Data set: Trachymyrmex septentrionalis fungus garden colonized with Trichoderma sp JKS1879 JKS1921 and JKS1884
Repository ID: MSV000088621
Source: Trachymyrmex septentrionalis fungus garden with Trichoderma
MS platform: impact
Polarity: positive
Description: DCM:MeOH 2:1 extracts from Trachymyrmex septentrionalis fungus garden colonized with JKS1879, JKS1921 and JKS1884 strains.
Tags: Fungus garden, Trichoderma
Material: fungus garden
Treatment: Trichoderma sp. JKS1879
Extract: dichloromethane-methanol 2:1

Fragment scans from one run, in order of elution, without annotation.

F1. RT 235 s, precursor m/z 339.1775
s over 50%: m/z 339.1754
w up to 15%: m/z 99.0429, 105.0797, 109.0674, 110.0765, 123.0855, 125.0002, 135.0793, 136.1228, 144.0428, 147.0746, 151.0778, 155.0925, 163.1478, 169.0501, 169.0813, 178.0505, 179.1180, 180.1059, 187.0295, 201.1235, 205.0420, 206.0422, 213.0761, 219.0927, 222.1194, 237.1384, 242.1119, 247.1147, 273.0956, 305.1226, 319.1182, 319.1407, 321.1707, 323.1214, 337.1945

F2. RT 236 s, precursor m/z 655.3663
s over 50%: m/z 339.1771, 341.1923
m 15 to 50%: m/z 340.1813
w up to 15%: m/z 281.1718, 321.1656, 342.1939, 355.1735

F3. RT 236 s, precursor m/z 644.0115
s over 50%: m/z 327.1761, 341.1927
m 15 to 50%: m/z 323.1863, 325.1978, 342.1976, 644.0157
w up to 15%: m/z 116.0757, 120.0876, 149.0343, 163.0506, 166.0592, 169.1328, 170.1637, 185.0883, 266.0837, 275.1860, 304.1407, 319.1522, 325.1152, 325.1705, 331.0771, 337.1311, 339.1826, 342.1422, 343.1967, 347.1793, 348.1741, 383.1511, 417.1244, 419.1953, 481.1071, 487.1098, 488.2217, 507.3022, 602.0204, 622.0392

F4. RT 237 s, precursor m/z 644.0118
s over 50%: m/z 341.1922
m 15 to 50%: m/z 342.1983
w up to 15%: m/z 134.0663, 140.0645, 144.0834, 147.1262, 148.0316, 159.1165, 169.0890, 187.0258, 187.0911, 213.1150, 233.1523, 239.1818, 249.1631, 251.1251, 255.1152, 286.1252, 288.1134, 310.1774, 323.1744, 324.1692, 325.1984, 327.1780, 328.1841, 339.1826, 340.1802, 343.2123, 423.1089, 473.1472, 520.0148, 600.2411, 600.3288, 602.0353, 622.0341, 644.0095

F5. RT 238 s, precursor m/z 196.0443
s over 50%: m/z 180.0141, 181.0197
m 15 to 50%: m/z 152.0190, 196.0439
w up to 15%: m/z 135.0182, 135.0453, 138.0041, 151.0079, 153.0242, 154.0177, 163.0106, 164.0199, 165.9984, 167.0064, 174.9739, 177.9985, 182.0197, 193.0378

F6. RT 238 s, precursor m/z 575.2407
s over 50%: m/z 159.0932, 327.1103, 343.1537
m 15 to 50%: m/z 130.0693, 157.0777, 158.0795, 170.0613, 245.0958, 259.1234, 269.1063, 298.1373, 344.1527, 371.1482, 530.2197, 575.2398
w up to 15%: m/z 132.0841, 149.0975, 169.0765, 185.1001, 199.0820, 199.1023, 212.0796, 256.1010, 257.1128, 263.1671, 270.1115, 276.1504, 282.1105, 283.1208, 286.1313, 299.1417, 315.1049, 326.1242, 332.1404, 345.1375, 389.1559

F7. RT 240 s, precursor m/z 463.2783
s over 50%: m/z 217.1327, 245.1294, 268.1657, 339.2029, 427.2331
m 15 to 50%: m/z 126.0601, 155.1213, 173.1324, 183.1160, 246.1339, 254.1496, 268.0966, 330.1802, 340.2108, 342.1781, 415.2382, 424.2501, 428.2344
w up to 15%: m/z 122.0642, 138.0246, 148.0692, 177.1287, 187.1495, 203.1415, 223.1350, 239.0859, 240.1762, 242.1521, 258.1790, 269.1698, 305.1841, 334.6910, 335.1948, 399.2500, 401.2003, 425.2408

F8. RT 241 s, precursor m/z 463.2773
s over 50%: m/z 183.1138, 245.1279, 268.1653, 339.2036, 427.2316
m 15 to 50%: m/z 155.1213, 173.1295, 217.1352, 269.1670, 330.1801, 342.1803, 415.2326, 424.2543, 428.2381
w up to 15%: m/z 120.0825, 126.0593, 171.1151, 184.1179, 218.1406, 240.1724, 242.1494, 246.1308, 254.1502, 258.1829, 268.0961, 311.2050, 331.1847, 340.2044, 343.1833, 399.2435, 401.2179, 416.2358, 425.2562, 426.2504, 429.2402, 458.2697

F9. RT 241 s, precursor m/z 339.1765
s over 50%: m/z 339.1771
w up to 15%: m/z 95.0555, 110.0756, 113.0926, 123.0866, 123.1185, 124.0812, 129.0410, 149.0645, 150.0927, 154.0784, 159.0398, 161.1367, 163.0726, 163.1165, 165.0926, 166.0688, 175.0748, 177.0572, 178.0475, 199.1521, 203.0704, 211.0968, 217.1366, 220.1174, 224.1580, 233.1147, 239.8906, 245.1900, 257.1121, 259.1667, 263.1437, 263.1735, 273.2102, 306.2007, 337.1681

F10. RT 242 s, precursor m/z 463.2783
s over 50%: m/z 245.1286, 268.1667, 339.2025, 427.2326
m 15 to 50%: m/z 155.1198, 173.1287, 183.1146, 217.1342, 330.1810, 342.1802, 424.2529, 428.2354
w up to 15%: m/z 120.0844, 126.0581, 148.0668, 156.1243, 171.1127, 218.1406, 240.1711, 242.1501, 246.1316, 254.1496, 269.1683, 311.2068, 312.1706, 316.1639, 331.1852, 334.6885, 340.2074, 343.1911, 396.2591, 399.2374, 415.2311, 416.2387, 425.2604, 441.2491

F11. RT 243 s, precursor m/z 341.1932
s over 50%: m/z 341.1934
m 15 to 50%: m/z 259.1677, 323.1804, 339.1770
w up to 15%: m/z 97.0712, 123.0474, 129.0726, 137.0656, 143.0908, 145.1033, 147.0845, 151.0768, 161.0693, 165.0934, 169.0928, 173.0987, 175.0779, 177.0548, 179.0638, 181.0508, 184.1727, 185.0609, 189.0581, 193.0913, 203.0692, 203.1106, 204.0787, 211.0976, 216.1234, 229.1563, 231.1750, 245.1484, 263.1644, 277.1796, 321.1633, 322.1744

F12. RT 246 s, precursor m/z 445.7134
s over 50%: m/z 188.0719, 304.1427, 332.1376
m 15 to 50%: m/z 157.0755, 159.0930, 185.0943, 305.1444, 333.1420, 431.2019
w up to 15%: m/z 95.0568, 109.1076, 120.0835, 130.0801, 132.0816, 144.0833, 146.0619, 149.0697, 157.1029, 170.0640, 179.0692, 187.1022, 189.0780, 193.1209, 195.1368, 203.0817, 205.0971, 206.0998, 219.1465, 245.1700, 269.1025, 276.1284, 293.2143, 344.1371, 427.2884, 429.2610, 432.2048

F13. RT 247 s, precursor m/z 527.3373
s over 50%: m/z 173.1319, 197.1281, 282.1808
m 15 to 50%: m/z 165.0572, 169.1352, 185.1045, 201.1252, 229.1550, 240.1006, 273.1140, 314.0937, 340.1768, 356.2230, 469.2549, 470.2609, 480.2585, 511.3057, 525.2392, 525.2825
w up to 15%: m/z 153.0893, 175.1043, 193.0439, 201.0774, 204.0790, 229.1300, 242.1537, 254.1884, 286.1717, 298.2120, 305.2174, 307.1089, 336.1768, 339.2038, 485.3232, 489.3069, 524.3390

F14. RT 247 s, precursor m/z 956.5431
s over 50%: m/z 355.1961, 440.2477
m 15 to 50%: m/z 270.1448, 441.2516, 653.3594, 654.3648, 738.4142
w up to 15%: m/z 199.1076, 242.1455, 271.1489, 299.1671, 337.1558, 339.1759, 356.2017, 384.2220, 442.2537, 568.3093, 569.3050, 739.4183, 740.4199, 851.5021, 852.5046

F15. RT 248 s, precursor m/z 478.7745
s over 50%: m/z 199.1095, 270.1451, 299.1701, 355.1969
m 15 to 50%: m/z 128.0742, 214.1208, 228.1345, 313.1891, 384.2214, 440.2506
w up to 15%: m/z 100.0806, 129.1047, 139.0807, 159.1175, 171.1139, 186.1273, 197.0986, 200.1108, 203.1488, 219.1323, 242.1490, 263.1667, 271.1425, 271.1725, 285.1863, 300.1740, 314.1955, 321.1890, 327.1836, 327.2052, 356.1966, 370.2077, 441.2473, 442.2458, 455.2565, 477.2667

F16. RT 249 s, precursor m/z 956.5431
s over 50%: m/z 337.1627, 355.1957, 440.2515
m 15 to 50%: m/z 167.0350, 270.1443, 338.1642, 339.1777, 441.2494, 653.3676, 654.3603, 738.4233
w up to 15%: m/z 199.1111, 213.1237, 224.1363, 267.0798, 299.1743, 337.2092, 338.1200, 356.1983, 371.1958, 398.0970, 423.2687, 427.1143, 481.1772, 485.2883, 501.3084, 517.3058, 568.3059, 569.2991, 571.1732, 628.1968, 644.0096, 655.3409, 655.3882, 739.4149, 851.5072

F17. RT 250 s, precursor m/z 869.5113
s over 50%: m/z 355.1966, 440.2493
m 15 to 50%: m/z 270.1447, 356.2000, 441.2516, 653.3613
w up to 15%: m/z 199.1077, 242.1499, 271.1479, 299.1684, 357.2032, 384.2260, 442.2532, 568.3100, 654.3626, 655.3679, 738.4122, 739.4168

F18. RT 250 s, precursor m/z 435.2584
s over 50%: m/z 199.1089, 214.1213, 270.1439, 299.1711, 355.1961
m 15 to 50%: m/z 128.0733, 228.1351, 242.1495, 313.1862, 356.1968, 384.2245
w up to 15%: m/z 100.0817, 101.0769, 103.0924, 111.0829, 129.0778, 129.1055, 151.0816, 157.0986, 171.1144, 172.1260, 186.1220, 197.0891, 200.1132, 217.1538, 229.1350, 243.1545, 263.1604, 271.1520, 285.1650, 285.1921, 300.1712, 314.1882, 327.2098, 330.2179, 370.2109

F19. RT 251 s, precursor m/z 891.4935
s over 50%: m/z 891.4896
w up to 15%: m/z 147.0437, 178.0568, 206.0781, 216.0870, 246.1075, 251.0733, 261.1593, 269.1057, 270.1152, 273.1090, 275.1622, 304.1519, 318.1499, 339.1794, 344.1395, 355.1773, 355.2111, 415.1812, 431.2036, 432.2109, 440.2495, 441.2523, 485.0671, 555.6280, 595.2510, 644.0175, 654.3618, 693.3627, 706.3330, 732.4023, 760.3856, 773.3680, 778.4120, 779.4095, 863.4333

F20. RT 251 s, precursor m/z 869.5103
s over 50%: m/z 355.1958, 440.2488
m 15 to 50%: m/z 270.1449, 356.2004, 441.2507, 653.3621
w up to 15%: m/z 199.1093, 242.1491, 271.1466, 299.1714, 327.1986, 357.1987, 384.2230, 442.2527, 568.3083, 569.3143, 654.3610, 738.4158, 739.4120

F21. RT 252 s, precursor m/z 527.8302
s over 50%: m/z 197.1293, 282.1805
m 15 to 50%: m/z 169.1356, 173.1310, 201.1250, 229.1583, 283.1846, 286.1748, 357.2117, 395.2653
w up to 15%: m/z 118.1273, 170.1381, 171.1507, 174.1350, 196.1438, 198.1320, 199.1459, 202.1259, 211.1444, 241.0854, 242.1499, 254.1870, 258.1084, 275.1590, 287.1780, 327.2016, 339.1795, 340.1884, 358.2016, 367.2710, 371.1879, 375.2238, 393.2216, 412.2911, 523.3232, 526.2838

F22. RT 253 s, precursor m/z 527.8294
s over 50%: m/z 173.1307, 197.1316, 282.1810
m 15 to 50%: m/z 169.1371, 201.1257, 229.1538, 283.1855, 395.2636
w up to 15%: m/z 118.1304, 169.0985, 171.1177, 174.1303, 175.1189, 196.1389, 199.1427, 202.1233, 211.1466, 219.1433, 240.1019, 241.0813, 242.1537, 254.1827, 258.1068, 275.1601, 286.1794, 287.1704, 327.2012, 339.2029, 340.1957, 357.2123, 365.2262, 367.2732, 375.2197, 412.2927, 525.2972, 526.2982

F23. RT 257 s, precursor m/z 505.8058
s over 50%: m/z 183.1146, 245.1282, 268.1671, 339.2010, 424.2533, 427.2321
m 15 to 50%: m/z 126.0577, 155.1221, 173.1318, 217.1335, 242.1514, 269.1665, 330.1809, 340.2090, 342.1839, 415.2339, 428.2306, 486.2690
w up to 15%: m/z 98.0644, 159.1159, 169.0993, 171.1129, 187.1508, 218.1373, 254.1509, 311.2063, 317.1637, 327.2029, 331.1789, 334.6908, 343.1823, 377.2214, 399.2448, 425.2578, 487.2669, 503.3379

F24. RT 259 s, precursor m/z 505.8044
s over 50%: m/z 268.1684, 339.2020
m 15 to 50%: m/z 155.1207, 183.1158, 217.1337, 245.1288, 330.1783, 342.1818, 424.2548, 427.2342, 428.2336, 486.2756
w up to 15%: m/z 147.1186, 173.1318, 189.0864, 189.1658, 205.1229, 233.1534, 240.1685, 246.1338, 254.1533, 256.1629, 287.1622, 327.1981, 340.2063, 377.2225, 399.2378, 415.2330, 416.2474, 425.2558, 451.2864, 471.3082, 485.2983, 487.3003, 498.2731, 503.3209

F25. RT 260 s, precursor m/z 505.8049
s over 50%: m/z 245.1301, 268.1648, 339.2055
m 15 to 50%: m/z 135.1163, 145.1060, 161.1000, 171.1199, 173.1315, 183.1157, 187.1473, 205.1615, 211.1476, 217.1320, 243.1516, 269.1835, 330.1872, 340.2027, 342.1786, 377.2191, 403.2513, 415.2358, 424.2577, 427.2310, 428.2424, 457.3297, 459.3057, 467.3160, 486.2882, 503.3019
w up to 15%: m/z 149.0930, 163.0713, 185.0945, 305.1774, 333.2125, 405.2785, 485.2980

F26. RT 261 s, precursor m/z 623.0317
s over 50%: m/z 540.0050, 623.0312
m 15 to 50%: m/z 393.9702, 455.9861, 475.9944, 477.9876, 558.0166
w up to 15%: m/z 269.9353, 287.9479, 289.9431, 290.9282, 291.9397, 331.9522, 351.9594, 353.9554, 395.9653, 413.9763, 415.9724, 457.9841, 478.9871, 541.0092

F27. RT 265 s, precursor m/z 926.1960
s over 50%: m/z 305.1725
m 15 to 50%: m/z 306.1769
w up to 15%: m/z 175.0874, 303.1581, 304.1676, 307.1717, 332.1689, 342.1761, 375.1962, 417.1808, 554.2839, 644.0089, 922.0161, 923.0248, 924.0188

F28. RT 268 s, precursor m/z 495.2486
s over 50%: m/z 304.1430, 332.1389
m 15 to 50%: m/z 120.0842, 157.0774, 302.1508, 333.1420, 445.2295
w up to 15%: m/z 100.0674, 117.0707, 127.0533, 136.0537, 139.1107, 153.1308, 159.0969, 165.0578, 183.1181, 185.1322, 188.0675, 195.1131, 203.0404, 205.1042, 207.1380, 214.1199, 215.1049, 217.1264, 245.1230, 261.1637, 269.1914, 303.1569, 305.1445, 335.1336, 417.1649, 424.2100, 447.2281, 486.2208, 493.2375

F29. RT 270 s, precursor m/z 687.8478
s over 50%: m/z 216.0993, 302.1494, 332.1414, 445.2224
m 15 to 50%: m/z 303.1515, 304.1472, 325.2010, 446.2288, 611.3148
w up to 15%: m/z 120.0843, 129.0695, 171.0795, 181.0588, 183.1065, 205.0914, 217.0995, 228.1362, 296.1459, 329.1835, 333.1407, 344.1457, 386.2028, 396.2206, 416.2358, 426.1969, 441.1902, 443.2230, 467.2290, 477.2138, 486.2089, 512.2418, 523.3199, 583.3110, 601.3370, 612.3098, 622.0223

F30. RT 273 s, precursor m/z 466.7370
s over 50%: m/z 159.1158, 187.1505, 199.1484, 201.1654, 219.1765, 304.1436, 332.1393, 405.3145
m 15 to 50%: m/z 107.0911, 119.0879, 121.1041, 133.1052, 145.1035, 147.1186, 157.0793, 161.1327, 173.1350, 175.1506, 185.1334, 188.0735, 189.1666, 191.1436, 203.1446, 211.1502, 213.1643, 231.1747, 245.1521, 249.1485, 253.1946, 302.1485, 333.1418, 423.3239, 433.3095, 441.1908, 445.2206, 451.3167

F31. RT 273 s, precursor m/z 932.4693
s over 50%: m/z 302.1506, 332.1398, 445.2261, 746.3740
m 15 to 50%: m/z 303.1532, 304.1461, 333.1417, 415.2384, 441.1916, 446.2318, 747.3794, 932.4788
w up to 15%: m/z 120.0832, 151.0751, 157.0830, 159.1186, 269.1089, 305.1484, 335.1448, 417.2127, 427.2087, 445.1640, 447.2243, 469.1847, 486.2230, 633.2869, 634.2946, 748.3834, 760.3422, 773.3765, 791.3837, 819.3825, 819.4209, 873.4405, 904.4844, 905.4842

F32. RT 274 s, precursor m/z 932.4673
s over 50%: m/z 302.1506, 332.1384, 445.2217, 746.3687
m 15 to 50%: m/z 303.1534, 304.1445, 446.2242, 486.2162, 747.3713, 932.4785
w up to 15%: m/z 157.0763, 211.1489, 227.1764, 269.1051, 305.1469, 333.1426, 334.1437, 344.1451, 415.2370, 416.2292, 417.2077, 429.1869, 441.1919, 442.1966, 447.2293, 542.2783, 633.2897, 634.2797, 649.3254, 748.3790, 791.3824, 819.4139, 820.3967, 873.4396, 904.4832, 905.4875

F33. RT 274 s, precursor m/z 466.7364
s over 50%: m/z 159.1170, 185.1346, 187.1498, 201.1637, 304.1441, 332.1390, 405.3146
m 15 to 50%: m/z 107.0890, 119.0881, 133.1046, 145.1040, 157.0773, 159.0930, 161.1346, 173.1367, 175.1512, 188.0717, 191.1447, 199.1498, 203.1442, 205.1583, 211.1494, 213.1644, 217.1577, 219.1726, 245.1557, 249.1526, 302.1490, 305.1461, 407.3289, 423.3210, 445.2195, 451.3204
w up to 15%: m/z 241.1942, 259.1653, 433.3087

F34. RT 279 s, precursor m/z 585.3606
s over 50%: m/z 212.1654, 269.1855
m 15 to 50%: m/z 340.2590, 368.2533
w up to 15%: m/z 109.1069, 112.0162, 129.1063, 140.0493, 143.0435, 155.1273, 171.1152, 184.0785, 184.1729, 185.1256, 204.0995, 213.1714, 217.0508, 218.1120, 242.1477, 263.1583, 270.1869, 275.0921, 305.1723, 322.2438, 341.2580, 369.2493, 395.2263, 453.3065, 541.3073, 542.3145, 543.2745, 543.3329, 558.0170, 583.2639

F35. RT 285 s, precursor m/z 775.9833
s over 50%: m/z 384.2233, 769.4822
m 15 to 50%: m/z 214.1194, 282.1814, 299.1708, 375.2218, 395.2638, 497.3065, 523.3228, 566.3233, 679.4083, 697.4275, 770.4843
w up to 15%: m/z 118.1273, 197.1281, 229.1561, 247.1686, 283.1843, 300.1742, 327.2014, 340.1834, 357.2115, 358.2011, 367.2734, 385.2257, 412.2561, 481.2790, 484.3105, 498.3087, 567.3322, 584.3418, 652.3668, 653.3645, 680.4205, 698.4227, 771.4824

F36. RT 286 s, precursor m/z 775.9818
s over 50%: m/z 282.1803, 299.1705, 384.2242, 769.4819
m 15 to 50%: m/z 214.1189, 229.1530, 247.1646, 375.2228, 385.2257, 395.2645, 497.3119, 566.3253, 584.3375, 652.3661, 679.4181, 697.4265, 770.4854
w up to 15%: m/z 118.1281, 197.1297, 242.1557, 283.1822, 300.1721, 340.1827, 357.2084, 367.2629, 396.2623, 412.2535, 481.2744, 495.3079, 498.3103, 523.3232, 524.3309, 567.3298, 680.4180, 698.4305, 771.4869

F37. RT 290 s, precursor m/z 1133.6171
s over 50%: m/z 1133.6195
w up to 15%: m/z 159.1171, 217.1543, 236.2087, 261.2389, 267.1191, 274.1402, 311.2279, 403.1516, 410.2394, 413.2236, 422.2216, 426.2404, 427.2301, 429.1858, 463.2592, 513.2845, 513.3127, 514.3341, 549.3027, 550.3246, 584.3245, 622.0295, 623.0247, 625.8251, 632.3509, 645.3267, 647.2973, 707.3851, 755.3900, 852.2781, 893.4655, 1033.5380, 1081.5851, 1127.4532, 1131.6633

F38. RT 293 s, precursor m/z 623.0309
s over 50%: m/z 540.0045, 623.0317
m 15 to 50%: m/z 393.9694, 455.9868, 475.9923, 477.9884, 558.0162
w up to 15%: m/z 269.9376, 287.9481, 289.9429, 291.9372, 311.9482, 329.9565, 331.9530, 351.9593, 353.9557, 373.9633, 395.9637, 413.9753, 415.9708, 457.9821, 478.9882, 541.0073, 559.0194

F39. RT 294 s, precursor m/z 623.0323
s over 50%: m/z 540.0044, 623.0308
m 15 to 50%: m/z 393.9688, 455.9850, 475.9922, 477.9869, 558.0151
w up to 15%: m/z 125.9958, 269.9351, 287.9448, 289.9414, 290.9276, 291.9371, 329.9565, 331.9504, 333.9475, 351.9588, 353.9532, 373.9597, 395.9638, 413.9751, 415.9703, 457.9810, 478.9862, 541.0082, 559.0165

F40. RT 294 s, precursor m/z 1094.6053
s over 50%: m/z 1094.6064
w up to 15%: m/z 388.2205, 427.2286, 513.2947, 555.7932, 558.3149, 583.3151, 622.0357, 707.3932, 900.5059, 1091.6082, 1092.6075
